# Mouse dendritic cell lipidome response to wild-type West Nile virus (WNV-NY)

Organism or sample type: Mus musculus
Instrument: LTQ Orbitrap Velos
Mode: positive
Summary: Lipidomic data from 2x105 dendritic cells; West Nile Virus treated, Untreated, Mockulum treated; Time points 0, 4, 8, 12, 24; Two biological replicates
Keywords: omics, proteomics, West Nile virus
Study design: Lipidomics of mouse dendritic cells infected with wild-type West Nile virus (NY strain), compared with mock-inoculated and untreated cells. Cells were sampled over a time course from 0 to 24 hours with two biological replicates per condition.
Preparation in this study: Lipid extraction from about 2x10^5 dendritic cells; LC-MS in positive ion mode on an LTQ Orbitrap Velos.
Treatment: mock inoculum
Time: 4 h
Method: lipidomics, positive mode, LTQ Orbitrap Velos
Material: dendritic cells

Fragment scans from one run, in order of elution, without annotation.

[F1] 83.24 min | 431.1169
```text
1. 320.8853=100
2. 237.1242=64
3. 319.0341=52
4. 375.2695=36
5. 413.3337=34
6. 343.2156=14
7. 414.2893=11
8. 412.6866=10
9. 209.0258=9
10. 211.0175=9
11. 321.8953=8
12. 195.1736=4
13. 280.3485=3
14. 342.3548=3
```

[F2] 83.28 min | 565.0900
```text
1. 509.2478=100
2. 309.3498=45
3. 281.2563=38
4. 371.1094=24
5. 335.1792=23
6. 547.5812=20
7. 453.1016=11
8. 271.2253=8
9. 310.3716=8
10. 282.2742=7
11. 279.1357=6
12. 546.6161=5
13. 548.4407=5
14. 215.1471=4
```

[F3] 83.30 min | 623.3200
```text
1. 567.2826=100
2. 417.1375=63
3. 511.2054=33
4. 566.3052=24
5. 510.2209=19
6. 434.1996=13
7. 336.3029=11
8. 433.2118=9
9. 435.2129=9
10. 361.1569=8
11. 429.0324=7
12. 337.2513=6
13. 271.1687=6
14. 242.1614=6
```

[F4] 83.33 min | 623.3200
```text
1. 567.2796=100
2. 417.1642=58
3. 511.3336=38
4. 566.3172=27
5. 510.2353=24
6. 434.2609=17
7. 272.2808=9
8. 361.1633=9
9. 335.2267=8
10. 429.1967=8
11. 433.2064=7
12. 336.2132=7
13. 565.3345=6
14. 242.1929=5
```

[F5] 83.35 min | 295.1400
```text
1. 277.2289=100
2. 235.1046=14
3. 237.0893=13
4. 278.1969=11
5. 211.0486=10
6. 207.1547=9
7. 253.1744=8
8. 239.1828=8
9. 238.2146=7
10. 265.3247=7
11. 268.1144=6
12. 252.1210=6
13. 233.2065=6
14. 183.0567=6
```

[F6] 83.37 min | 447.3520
```text
1. 289.0917=100
2. 141.0732=72
3. 307.2289=38
4. 85.0961=26
5. 99.1385=21
6. 149.0372=6
7. 83.1074=2
8. 167.0799=1
9. 275.1649=1
```

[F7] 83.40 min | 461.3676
```text
1. 289.0395=100
2. 303.1392=81
3. 141.1393=53
4. 321.1981=34
5. 99.0678=34
6. 307.1263=33
7. 155.1298=33
8. 149.0421=16
9. 443.4695=9
10. 444.3486=4
11. 401.4161=3
12. 405.2192=3
13. 440.9054=3
14. 419.5135=2
```

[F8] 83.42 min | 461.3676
```text
1. 289.1838=100
2. 303.1351=92
3. 141.0812=70
4. 155.0779=61
5. 307.1753=56
6. 321.2071=35
7. 99.0636=34
8. 85.0826=31
9. 443.4915=18
10. 149.1244=9
11. 444.4496=6
12. 167.1194=4
13. 425.2521=4
14. 452.8399=3
```

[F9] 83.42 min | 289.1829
```text
1. 172.9733=100
2. 174.9161=87
3. 229.0355=20
4. 116.9100=12
5. 144.9419=10
6. 190.9840=9
7. 121.0293=7
8. 98.9854=7
9. 224.9677=7
10. 124.9998=6
11. 149.1326=5
12. 253.1575=5
13. 104.9849=4
14. 277.8799=4
```

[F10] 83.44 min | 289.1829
```text
1. 229.0997=100
2. 271.2623=84
3. 231.2538=24
4. 230.1247=22
5. 253.2478=19
6. 247.1768=17
7. 261.3255=15
8. 207.2250=15
9. 245.2281=10
10. 272.2303=8
11. 201.1940=7
12. 120.9430=6
13. 137.1262=5
14. 225.0067=5
```

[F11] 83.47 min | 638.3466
```text
1. 582.2515=100
2. 526.1882=27
3. 581.2480=14
4. 393.0900=9
5. 525.1863=8
6. 394.0945=7
7. 337.0270=4
8. 338.0272=2
9. 470.1267=1
10. 147.1173=1
```

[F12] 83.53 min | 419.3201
```text
1. 275.1233=100
2. 401.2796=65
3. 293.1995=41
4. 149.0080=31
5. 261.2486=21
6. 402.2030=20
7. 113.0098=18
8. 289.3373=16
9. 167.0729=12
10. 141.1732=11
11. 383.3270=10
12. 279.1926=8
13. 137.0704=7
14. 332.2925=7
```

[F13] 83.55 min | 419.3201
```text
1. 275.2510=100
2. 127.0168=59
3. 293.2256=47
4. 401.3146=39
5. 149.0360=32
6. 402.3316=16
7. 377.1289=12
8. 261.1781=11
9. 289.2316=9
10. 167.0419=8
11. 361.2093=6
12. 265.2893=5
13. 271.2024=5
14. 257.2500=5
```

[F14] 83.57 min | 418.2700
```text
1. 362.1301=100
2. 400.2752=100
3. 401.2844=59
4. 382.4308=40
5. 361.1925=34
6. 376.2971=33
7. 358.3314=33
8. 251.0919=30
9. 182.0882=24
10. 298.0300=19
11. 388.4060=18
12. 336.3208=15
13. 173.0855=14
14. 350.3394=14
```

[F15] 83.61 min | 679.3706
```text
1. 661.6288=100
2. 662.4324=80
3. 184.0521=16
4. 621.4250=16
5. 574.3263=15
6. 623.6205=14
7. 417.2829=13
8. 607.6190=13
9. 558.1201=12
10. 387.2111=11
11. 187.0060=10
12. 651.7426=10
13. 413.3505=9
14. 591.2941=9
```

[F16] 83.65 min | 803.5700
```text
1. 219.1389=100
2. 220.1255=87
3. 786.7671=41
4. 785.9972=35
5. 221.1691=31
6. 709.3761=25
7. 785.2338=16
8. 730.4958=16
9. 710.4419=9
10. 203.2277=9
11. 743.5542=7
12. 547.6489=7
13. 767.9235=6
14. 764.9266=5
```

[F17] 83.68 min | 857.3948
```text
1. 838.9667=100
2. 839.8838=57
3. 194.9875=53
4. 591.5492=30
5. 792.8224=27
6. 798.1742=26
7. 219.1923=25
8. 821.7782=23
9. 742.5206=23
10. 379.4185=20
11. 723.3298=18
12. 616.4660=18
13. 236.9995=17
14. 713.8845=16
```

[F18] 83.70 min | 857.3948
```text
1. 838.8176=100
2. 839.7081=76
3. 195.0312=59
4. 840.5822=49
5. 725.7216=29
6. 814.9257=26
7. 801.5614=26
8. 814.0721=22
9. 396.8320=22
10. 593.3510=20
11. 219.2387=20
12. 784.0421=17
13. 600.6860=16
14. 632.8701=15
```

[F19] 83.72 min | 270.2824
```text
1. 158.2010=100
2. 252.2383=79
3. 253.1422=61
4. 234.2075=44
5. 210.1606=19
6. 212.1517=18
7. 229.0661=13
8. 184.1324=10
9. 137.0731=10
10. 173.2124=10
11. 194.1329=9
12. 235.2887=9
13. 161.9257=8
14. 168.2001=7
```

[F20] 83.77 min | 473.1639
```text
1. 195.0381=100
2. 237.0848=38
3. 116.9693=23
4. 279.0996=6
5. 167.1655=6
6. 229.0484=6
7. 278.9905=6
8. 362.7176=6
9. 366.1555=6
10. 254.8119=5
11. 102.0054=5
```

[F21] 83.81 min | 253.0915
```text
1. 235.1096=100
2. 108.9277=90
3. 168.9856=88
4. 116.9692=85
5. 132.9643=60
6. 211.0328=45
7. 150.9572=27
8. 193.0052=22
9. 150.9753=16
10. 109.1026=9
11. 235.1504=9
12. 126.9389=9
13. 98.9857=8
14. 195.0387=7
```

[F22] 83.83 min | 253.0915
```text
1. 193.0184=100
2. 235.1689=93
3. 211.0861=66
4. 195.1260=46
5. 197.0814=12
6. 225.1473=8
7. 175.0094=8
8. 151.1183=8
9. 109.1220=8
10. 111.1467=6
11. 169.0301=5
12. 177.1140=5
13. 207.1254=5
14. 209.1305=4
```

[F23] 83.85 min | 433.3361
```text
1. 98.9853=100
2. 149.0247=98
3. 244.9994=27
4. 377.0941=15
5. 147.1178=14
6. 210.9520=14
7. 208.9554=13
8. 321.0298=12
9. 312.2670=6
10. 122.1437=5
11. 243.8662=5
12. 372.2008=4
13. 183.0277=4
14. 235.9658=4
```

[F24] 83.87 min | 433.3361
```text
1. 275.0189=100
2. 289.0752=79
3. 141.0539=71
4. 127.0405=56
5. 293.1354=39
6. 85.0955=38
7. 320.8774=37
8. 322.8682=36
9. 148.9509=32
10. 307.2332=29
11. 377.1025=28
12. 99.0851=17
13. 415.4504=15
14. 416.3523=13
```

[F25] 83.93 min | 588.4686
```text
1. 571.3361=100
2. 570.5529=76
3. 528.6100=65
4. 371.2816=45
5. 142.1253=40
6. 530.3401=39
7. 529.2525=39
8. 514.5419=30
9. 370.1370=29
10. 545.0794=28
11. 544.2665=27
12. 552.5695=25
13. 458.4091=23
14. 572.0042=22
```

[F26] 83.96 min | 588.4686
```text
1. 571.6233=100
2. 570.7705=100
3. 142.1825=64
4. 580.1255=32
5. 528.6500=32
6. 460.3844=26
7. 511.4473=19
8. 572.3808=18
9. 351.3166=15
10. 455.3904=15
11. 486.3440=15
12. 530.4564=15
13. 395.0422=14
14. 552.7075=14
```

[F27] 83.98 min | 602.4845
```text
1. 584.4117=100
2. 585.4369=84
3. 156.0658=31
4. 542.2468=31
5. 533.2062=28
6. 346.2502=28
7. 567.4204=20
8. 454.1699=17
9. 414.4271=17
10. 266.1844=15
11. 195.0252=14
12. 283.3163=14
13. 400.2632=14
14. 267.1845=13
```

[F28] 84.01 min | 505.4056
```text
1. 488.3692=100
2. 487.4967=47
3. 461.5141=9
4. 477.5199=8
5. 478.4151=8
6. 489.3146=8
7. 445.3890=7
8. 281.1495=5
9. 227.2812=5
10. 446.6661=4
11. 447.3441=4
12. 195.0935=3
13. 284.0829=3
14. 392.8459=3
```

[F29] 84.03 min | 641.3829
```text
1. 194.9906=100
2. 624.3793=58
3. 623.3646=55
4. 585.3435=12
5. 581.4596=11
6. 413.3472=11
7. 583.3442=11
8. 283.2673=10
9. 584.1907=9
10. 419.2709=8
11. 606.4107=8
12. 309.2824=7
13. 375.2041=7
14. 473.4218=6
```

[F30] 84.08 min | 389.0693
```text
1. 371.2370=100
2. 372.2953=43
3. 353.3220=16
4. 276.2102=7
5. 330.2565=6
6. 343.2116=5
7. 137.0883=5
8. 345.2337=5
9. 329.3369=5
10. 195.0219=4
11. 332.1512=4
12. 163.9016=4
13. 333.1928=4
14. 344.1706=4
```

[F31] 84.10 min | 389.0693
```text
1. 371.2400=100
2. 372.3258=41
3. 353.2474=20
4. 370.3191=13
5. 291.2608=10
6. 343.3477=7
7. 346.2040=7
8. 347.2496=7
9. 263.2937=6
10. 179.1969=6
11. 333.2614=6
12. 209.1862=6
13. 379.7895=5
14. 195.1360=5
```

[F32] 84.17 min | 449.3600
```text
1. 290.1816=100
2. 141.0602=73
3. 291.1174=69
4. 142.0482=63
5. 309.2090=43
6. 85.0843=35
7. 308.2127=33
8. 431.3012=31
9. 289.2195=29
10. 99.0697=20
11. 389.3235=18
12. 393.2007=15
13. 143.0483=14
14. 149.0312=11
```

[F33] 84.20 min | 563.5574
```text
1. 282.3442=100
2. 545.5660=24
3. 546.8132=24
4. 293.1655=17
5. 507.4542=17
6. 327.3321=9
7. 237.2273=9
8. 313.3001=9
9. 518.6313=7
10. 503.4469=6
11. 491.5449=6
12. 251.2766=5
13. 265.3192=4
14. 299.2513=4
```

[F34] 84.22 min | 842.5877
```text
1. 787.4830=100
2. 824.2218=61
3. 825.2168=49
4. 387.3508=38
5. 572.8406=33
6. 730.1042=33
7. 799.0846=32
8. 781.3502=29
9. 749.2579=29
10. 833.5615=28
11. 595.4376=27
12. 586.6631=26
13. 400.3996=26
14. 221.0185=23
```

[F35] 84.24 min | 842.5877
```text
1. 824.9012=100
2. 823.9540=62
3. 825.7408=49
4. 183.9993=39
5. 393.4504=26
6. 749.5334=25
7. 721.4855=25
8. 807.8341=23
9. 757.5510=18
10. 490.4719=18
11. 782.4110=17
12. 740.9203=17
13. 713.3192=17
14. 585.6757=16
```

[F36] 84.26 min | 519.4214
```text
1. 501.6073=100
2. 502.4645=72
3. 503.4463=40
4. 459.5118=26
5. 283.3413=23
6. 460.4740=23
7. 185.1333=20
8. 311.3465=18
9. 461.4934=16
10. 151.0501=14
11. 463.7018=12
12. 484.0720=12
13. 476.5172=11
14. 249.1608=11
```

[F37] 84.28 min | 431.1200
```text
1. 98.9852=100
2. 208.9552=42
3. 210.9519=20
4. 316.9283=13
5. 320.9216=10
6. 361.0292=5
7. 413.0803=4
8. 195.0384=4
9. 318.9255=4
10. 174.1519=3
11. 375.1783=2
12. 305.1438=2
13. 237.0869=2
14. 114.9367=2
```

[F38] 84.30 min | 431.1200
```text
1. 320.8762=100
2. 236.9908=77
3. 318.9306=53
4. 413.2894=52
5. 375.1725=48
6. 343.0886=14
7. 208.9601=10
8. 373.2672=9
9. 371.1358=9
10. 342.1519=6
11. 321.8753=6
12. 412.3009=6
13. 311.2589=6
14. 414.2992=5
```

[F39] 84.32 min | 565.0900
```text
1. 509.2970=100
2. 281.2788=27
3. 309.3501=27
4. 547.6528=24
5. 371.0883=24
6. 335.2495=12
7. 327.3600=11
8. 271.2505=8
9. 279.1964=7
10. 282.3157=7
11. 453.2073=6
12. 548.4792=4
13. 310.3448=4
14. 546.6601=4
```

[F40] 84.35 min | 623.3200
```text
1. 623.3234=100
2. 434.1613=22
3. 433.1588=13
4. 435.1636=10
5. 429.0701=7
6. 417.1627=6
7. 117.0116=5
8. 272.2124=4
9. 511.1974=3
10. 377.0968=3
11. 314.9276=3
12. 378.0989=2
13. 147.1185=2
14. 361.0990=2
```

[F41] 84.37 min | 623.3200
```text
1. 567.2947=100
2. 417.1575=77
3. 511.2316=34
4. 566.3522=25
5. 510.1939=17
6. 434.2745=16
7. 361.2265=13
8. 337.2202=11
9. 336.2714=10
10. 429.1630=9
11. 433.2435=8
12. 272.2658=7
13. 435.2176=7
14. 271.2466=7
```

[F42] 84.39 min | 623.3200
```text
1. 567.3130=100
2. 417.2007=67
3. 511.2628=35
4. 566.3692=24
5. 510.2543=19
6. 434.3061=16
7. 361.1124=12
8. 433.2442=10
9. 271.2783=10
10. 336.2199=9
11. 272.2718=9
12. 429.1520=7
13. 435.2556=7
14. 335.1622=7
```

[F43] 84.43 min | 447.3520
```text
1. 289.0688=100
2. 141.0760=69
3. 307.2094=32
4. 99.1056=19
5. 149.0170=9
6. 287.0615=1
7. 167.1099=1
8. 429.3103=1
```

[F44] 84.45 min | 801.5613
```text
1. 219.1028=100
2. 784.5392=20
3. 783.8785=10
4. 203.0568=8
5. 728.5372=6
6. 560.3239=3
7. 782.4420=2
8. 727.9277=2
9. 504.3709=2
10. 616.3982=1
11. 219.9361=1
12. 672.4231=1
13. 559.3523=1
14. 727.0134=1
```

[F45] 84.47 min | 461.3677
```text
1. 289.0775=100
2. 303.1833=81
3. 141.1059=79
4. 307.1632=61
5. 155.1182=43
6. 99.0976=40
7. 321.2147=29
8. 443.3428=19
9. 113.0557=13
10. 149.0274=13
11. 461.3742=10
12. 302.2713=7
13. 444.3247=6
14. 167.0649=6
```

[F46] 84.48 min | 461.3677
```text
1. 289.1415=100
2. 303.1655=63
3. 141.1066=59
4. 155.1110=47
5. 307.2150=45
6. 321.2679=35
7. 99.1154=30
8. 149.0210=18
9. 443.3915=10
10. 113.1480=8
11. 444.3202=6
12. 401.2819=5
13. 425.3259=3
14. 433.3251=2
```

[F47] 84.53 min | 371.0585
```text
1. 329.0122=100
2. 353.0584=21
3. 195.0205=21
4. 355.0858=17
5. 294.9922=11
6. 310.9977=10
7. 268.9063=4
8. 259.2386=4
9. 203.0665=2
10. 160.9874=2
11. 287.0338=2
12. 237.1489=1
13. 241.2061=1
14. 313.0585=1
```

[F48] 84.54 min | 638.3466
```text
1. 582.2517=100
2. 526.1887=26
3. 581.2478=15
4. 393.0904=10
5. 525.1848=9
6. 394.0941=7
7. 337.0272=4
8. 470.1254=3
9. 338.0308=2
10. 469.1199=1
```

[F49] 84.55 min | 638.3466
```text
1. 582.2650=100
2. 581.2761=14
3. 621.4575=10
4. 583.0823=4
5. 526.3058=4
6. 525.2159=2
```

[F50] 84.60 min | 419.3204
```text
1. 275.1198=100
2. 127.1440=50
3. 401.3195=47
4. 261.2042=30
5. 149.0780=24
6. 359.2014=21
7. 293.2619=20
8. 289.2156=15
9. 137.1158=7
10. 277.2800=7
11. 402.2894=7
12. 167.0894=7
13. 363.1225=5
14. 265.1960=4
```

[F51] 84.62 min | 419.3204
```text
1. 275.1420=100
2. 401.4408=52
3. 293.1981=38
4. 149.0542=27
5. 289.2150=25
6. 402.4838=15
7. 261.2379=14
8. 141.1879=13
9. 359.2714=13
10. 363.0862=12
11. 377.3043=8
12. 389.6612=7
13. 403.2743=7
14. 307.1899=6
```

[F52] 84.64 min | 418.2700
```text
1. 400.4381=100
2. 362.1184=78
3. 401.3495=50
4. 251.1939=36
5. 361.1437=27
6. 165.2020=23
7. 402.0613=20
8. 375.2569=19
9. 237.1240=18
10. 376.3680=18
11. 388.2716=18
12. 306.0607=18
13. 360.2718=17
14. 166.0502=16
```

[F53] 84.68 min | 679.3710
```text
1. 662.4419=100
2. 661.3817=33
3. 621.4741=28
4. 619.6110=25
5. 644.4987=17
6. 357.0473=14
7. 579.5685=13
8. 549.6151=12
9. 195.1091=11
10. 425.3941=10
11. 574.5609=10
12. 648.7543=10
13. 367.4004=10
14. 169.0852=9
```

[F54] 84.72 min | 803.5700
```text
1. 219.1898=100
2. 220.1134=74
3. 786.4058=39
4. 221.1187=36
5. 182.1628=18
6. 730.5663=16
7. 785.2615=15
8. 729.3253=11
9. 750.3530=11
10. 708.9731=9
11. 183.9570=9
12. 710.2263=8
13. 506.2855=7
14. 743.7935=7
```

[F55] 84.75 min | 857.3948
```text
1. 839.8857=100
2. 838.9442=69
3. 195.1329=48
4. 600.0234=25
5. 666.4618=22
6. 813.8104=21
7. 219.2219=19
8. 799.5215=18
9. 798.7147=18
10. 797.1896=17
11. 815.9467=15
12. 841.0243=15
13. 795.9247=14
14. 613.2748=14
```

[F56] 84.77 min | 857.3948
```text
1. 195.0341=100
2. 839.8859=90
3. 838.9418=57
4. 545.7146=54
5. 823.7102=47
6. 822.8024=36
7. 797.7412=33
8. 840.8711=33
9. 821.4885=31
10. 219.1976=27
11. 737.9994=26
12. 841.9781=25
13. 768.1681=23
14. 629.9944=23
```

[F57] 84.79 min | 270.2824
```text
1. 158.1750=100
2. 252.1993=65
3. 253.2668=41
4. 210.1724=21
5. 196.1991=9
6. 159.1097=9
7. 204.0289=8
8. 211.1642=7
9. 238.2280=6
10. 214.2171=5
11. 229.2155=5
12. 154.1550=5
13. 139.1689=5
14. 224.2253=5
```

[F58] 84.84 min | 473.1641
```text
1. 195.0379=100
2. 237.0853=38
3. 116.9692=20
4. 106.1034=7
5. 320.0578=6
6. 120.0791=6
7. 129.1210=6
8. 371.9748=5
9. 122.9222=4
```

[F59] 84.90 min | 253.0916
```text
1. 193.0406=100
2. 235.1956=86
3. 211.0631=73
4. 195.0875=32
5. 151.0769=13
6. 175.0781=10
7. 193.9557=8
8. 177.1548=8
9. 236.1636=6
10. 132.9921=6
11. 209.2604=5
12. 165.1427=5
13. 210.2254=4
14. 169.1284=3
```

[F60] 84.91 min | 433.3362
```text
1. 98.9853=100
2. 149.0248=51
3. 210.9518=17
4. 244.9998=17
5. 208.9552=13
6. 377.0956=12
7. 321.0320=6
8. 147.1184=6
9. 195.0306=3
10. 320.9177=3
11. 124.8800=3
12. 120.9513=3
13. 318.3967=3
14. 227.8652=3
```

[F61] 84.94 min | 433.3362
```text
1. 275.0264=100
2. 289.0463=92
3. 320.9142=83
4. 322.9214=60
5. 141.1267=59
6. 127.0458=46
7. 307.1790=32
8. 377.0842=28
9. 293.2031=22
10. 416.3145=19
11. 149.0463=19
12. 415.3942=18
13. 210.9788=9
14. 318.9455=8
```

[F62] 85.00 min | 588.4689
```text
1. 571.5674=100
2. 570.6832=80
3. 142.1233=48
4. 527.3514=30
5. 528.4504=28
6. 572.8483=28
7. 544.2232=24
8. 382.2824=22
9. 529.2408=21
10. 552.6218=20
11. 530.2368=16
12. 339.9505=16
13. 415.4048=14
14. 152.1352=14
```

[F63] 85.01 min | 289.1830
```text
1. 174.9162=100
2. 172.9733=73
3. 116.9099=26
4. 98.9855=12
5. 144.9419=10
6. 175.9329=8
7. 162.9747=8
8. 192.9287=6
9. 121.0293=6
10. 229.0356=6
11. 106.0872=6
12. 190.9840=5
13. 173.9745=5
14. 130.9253=5
```

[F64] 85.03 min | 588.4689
```text
1. 570.4236=100
2. 571.4959=69
3. 142.1220=57
4. 580.0961=40
5. 370.1558=24
6. 547.3328=23
7. 553.3425=22
8. 546.5845=20
9. 529.3419=18
10. 528.5156=15
11. 530.3690=15
12. 339.2612=14
13. 291.9758=14
14. 283.3080=14
```

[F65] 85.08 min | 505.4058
```text
1. 488.4221=100
2. 487.5316=39
3. 478.2650=9
4. 496.9657=5
5. 393.2951=5
6. 470.4383=4
7. 463.5604=4
8. 255.1726=3
9. 252.9828=3
10. 424.8659=3
11. 469.4518=3
12. 417.1775=3
13. 444.9323=3
14. 477.3989=3
```

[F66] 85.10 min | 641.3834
```text
1. 195.0448=100
2. 624.3477=66
3. 623.4383=36
4. 585.4087=26
5. 283.2324=23
6. 566.9822=13
7. 606.5652=11
8. 447.4146=9
9. 622.5322=9
10. 467.9142=8
11. 340.0431=8
12. 496.4393=7
13. 546.5704=6
14. 583.4402=5
```

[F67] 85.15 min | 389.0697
```text
1. 371.2949=100
2. 372.2890=59
3. 370.3682=22
4. 332.8922=20
5. 304.3103=15
6. 279.2700=13
7. 291.2525=11
8. 125.1110=10
9. 330.7453=10
10. 329.2741=10
11. 314.2044=10
12. 327.3274=9
13. 361.3348=9
14. 220.1897=8
```

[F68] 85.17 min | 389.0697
```text
1. 370.9689=100
2. 372.1904=38
3. 328.2161=9
4. 353.2132=8
5. 333.0892=7
6. 348.3919=6
7. 361.2203=5
8. 167.0331=5
9. 329.1861=5
10. 159.1203=4
11. 374.0209=3
12. 275.2787=3
13. 244.0965=3
14. 352.1101=3
```

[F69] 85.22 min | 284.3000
```text
1. 267.2208=100
2. 249.3010=52
3. 266.1982=52
4. 248.1817=22
5. 247.2204=5
6. 214.2223=5
7. 213.0464=4
8. 157.1599=4
9. 164.1929=3
10. 97.1278=3
11. 199.1151=3
12. 150.1106=3
13. 186.1484=2
14. 152.1751=2
```

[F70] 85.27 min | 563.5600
```text
1. 282.2847=100
2. 546.8394=33
3. 293.2235=30
4. 545.5922=25
5. 507.4856=20
6. 237.1585=13
7. 283.1846=9
8. 503.4959=7
9. 521.5071=7
10. 313.3626=5
11. 125.0841=4
12. 547.5190=4
13. 308.3539=4
14. 370.1905=4
```

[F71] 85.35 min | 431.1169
```text
1. 98.9853=100
2. 208.9555=20
3. 316.9287=15
4. 210.9520=12
5. 361.0289=7
6. 195.0372=4
7. 413.0804=3
8. 320.9259=3
9. 174.1502=2
10. 311.2957=2
11. 336.0757=1
12. 343.0197=1
13. 318.7837=1
14. 302.8549=1
```

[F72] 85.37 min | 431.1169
```text
1. 320.9434=100
2. 318.9702=49
3. 237.0992=48
4. 413.1195=29
5. 375.2687=25
6. 208.9661=12
7. 343.1354=12
8. 414.1889=10
9. 211.1172=6
10. 321.7726=4
11. 385.2954=3
12. 312.3459=3
13. 98.9973=3
14. 371.1686=2
```

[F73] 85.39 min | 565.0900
```text
1. 509.2039=100
2. 371.0692=43
3. 281.2809=27
4. 309.3396=25
5. 335.2953=17
6. 547.6486=16
7. 271.2553=11
8. 299.3225=10
9. 546.9704=10
10. 453.1271=10
11. 327.3932=8
12. 282.2092=8
13. 310.3002=7
14. 548.3817=7
```

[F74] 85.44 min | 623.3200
```text
1. 623.3229=100
2. 434.1618=80
3. 433.1591=43
4. 435.1639=39
5. 147.1182=26
6. 117.0114=22
7. 244.9996=19
8. 314.9268=18
9. 378.0982=15
10. 148.1214=14
11. 377.0940=9
12. 429.0663=8
13. 321.0306=8
14. 246.0050=7
```

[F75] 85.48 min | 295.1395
```text
1. 277.2668=100
2. 235.0342=28
3. 278.3103=24
4. 237.0806=22
5. 253.0895=18
6. 207.0620=11
7. 197.1607=9
8. 183.0838=8
9. 169.1526=7
10. 123.0572=6
11. 209.1042=6
12. 182.0850=5
13. 137.0849=5
14. 139.0149=4
```

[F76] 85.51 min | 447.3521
```text
1. 289.1054=100
2. 141.1216=75
3. 307.2074=33
4. 85.0912=23
5. 99.0970=21
6. 149.0074=7
7. 429.4921=1
8. 387.3088=1
9. 167.0647=1
```

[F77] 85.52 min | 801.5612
```text
1. 219.1148=100
2. 784.3153=30
3. 728.4778=12
4. 203.1733=5
5. 560.3118=4
6. 503.9532=3
7. 782.8054=2
8. 219.9300=2
9. 559.4421=2
10. 672.5098=2
11. 784.9847=1
12. 616.4233=1
```

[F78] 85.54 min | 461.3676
```text
1. 289.1466=100
2. 303.1905=72
3. 141.1198=57
4. 155.1369=44
5. 307.1731=43
6. 99.0852=42
7. 85.0971=36
8. 321.2917=32
9. 443.2612=13
10. 149.0154=10
11. 444.1658=6
12. 113.1378=5
13. 167.0469=4
14. 401.1966=4
```

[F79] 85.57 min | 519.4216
```text
1. 501.4451=100
2. 502.4961=35
3. 503.2098=30
4. 280.8217=18
5. 459.3019=15
6. 283.2914=14
7. 483.2400=12
8. 460.5220=12
9. 469.5491=11
10. 313.2728=11
11. 484.4021=11
12. 391.4709=9
13. 327.1125=9
14. 420.9059=9
```

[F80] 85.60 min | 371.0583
```text
1. 329.0030=100
2. 195.0108=22
3. 355.0618=18
4. 353.0681=17
5. 294.9685=13
6. 311.0889=7
7. 259.1499=5
8. 268.9041=5
9. 237.1202=3
10. 203.1294=2
11. 287.0238=2
12. 253.1205=2
13. 313.0117=2
14. 129.1085=2
```

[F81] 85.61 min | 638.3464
```text
1. 582.2519=100
2. 526.1884=28
3. 581.2483=14
4. 525.1857=10
5. 393.0905=8
6. 394.0935=8
7. 337.0269=5
8. 470.1244=3
9. 338.0323=1
```

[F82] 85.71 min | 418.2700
```text
1. 400.4418=100
2. 362.2783=92
3. 358.3964=46
4. 376.3288=37
5. 251.2264=27
6. 306.2756=26
7. 165.1114=22
8. 388.2896=18
9. 305.1761=13
10. 384.2715=12
11. 363.1993=12
12. 302.2548=12
13. 211.2585=12
14. 360.4027=11
```

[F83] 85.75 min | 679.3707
```text
1. 661.6486=100
2. 662.5701=96
3. 399.2147=19
4. 633.5620=16
5. 663.3192=14
6. 387.2460=11
7. 651.7798=11
8. 619.3509=11
9. 620.0021=11
10. 517.6209=11
11. 193.0703=10
12. 149.0512=9
13. 397.2755=9
14. 309.2846=9
```

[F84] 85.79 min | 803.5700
```text
1. 219.1492=100
2. 220.1841=98
3. 786.6752=41
4. 785.7932=34
5. 221.1422=26
6. 709.1411=18
7. 730.4110=14
8. 674.6261=13
9. 696.2823=11
10. 744.7898=10
11. 728.3783=10
12. 699.6093=9
13. 784.7448=9
14. 203.9955=8
```

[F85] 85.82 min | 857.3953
```text
1. 839.2981=100
2. 840.0553=64
3. 727.0237=49
4. 822.6191=44
5. 799.8613=39
6. 236.9568=39
7. 194.9669=39
8. 769.5509=37
9. 714.8344=36
10. 623.5511=29
11. 596.0204=27
12. 601.5527=27
13. 663.7581=27
14. 441.4955=24
```

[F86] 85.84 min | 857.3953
```text
1. 839.8525=100
2. 838.8540=52
3. 663.7214=40
4. 797.0211=33
5. 194.9014=30
6. 821.9569=28
7. 337.2332=25
8. 695.6926=24
9. 601.5350=22
10. 799.1995=22
11. 499.4353=21
12. 698.5740=20
13. 219.2463=20
14. 797.6641=19
```

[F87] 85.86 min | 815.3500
```text
1. 184.0365=100
2. 797.7369=51
3. 195.0452=47
4. 311.3134=9
5. 184.8371=6
6. 770.5997=5
7. 755.2898=3
8. 798.7644=3
9. 234.0906=3
10. 597.5276=3
11. 278.9838=3
12. 658.1898=3
13. 665.6572=3
14. 769.8367=2
```

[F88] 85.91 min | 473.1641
```text
1. 195.0379=100
2. 237.0855=36
3. 116.9692=26
4. 438.6626=5
5. 200.8886=5
6. 312.1410=4
7. 439.5387=4
8. 136.1700=4
9. 100.0913=4
```

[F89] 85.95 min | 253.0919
```text
1. 235.1103=100
2. 108.9278=73
3. 168.9859=71
4. 116.9692=67
5. 132.9642=54
6. 211.0331=38
7. 150.9573=28
8. 193.0046=22
9. 126.9386=12
10. 150.9755=10
11. 235.1494=8
12. 197.1194=6
13. 193.0220=6
14. 130.1387=6
```

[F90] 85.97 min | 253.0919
```text
1. 193.0528=100
2. 210.9832=67
3. 235.1382=60
4. 195.0748=38
5. 236.0967=10
6. 197.1974=10
7. 151.0651=9
8. 175.0510=6
9. 207.1158=6
10. 177.1243=6
11. 95.1131=5
12. 225.2823=5
13. 194.0383=4
14. 169.0627=4
```

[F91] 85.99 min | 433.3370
```text
1. 98.9853=100
2. 149.0249=40
3. 210.9525=22
4. 208.9552=18
5. 244.9994=13
6. 377.0961=10
7. 147.1182=7
8. 321.0323=6
9. 320.9212=4
10. 279.8404=2
11. 212.9513=2
12. 268.2857=2
13. 243.7511=2
14. 122.9206=2
```
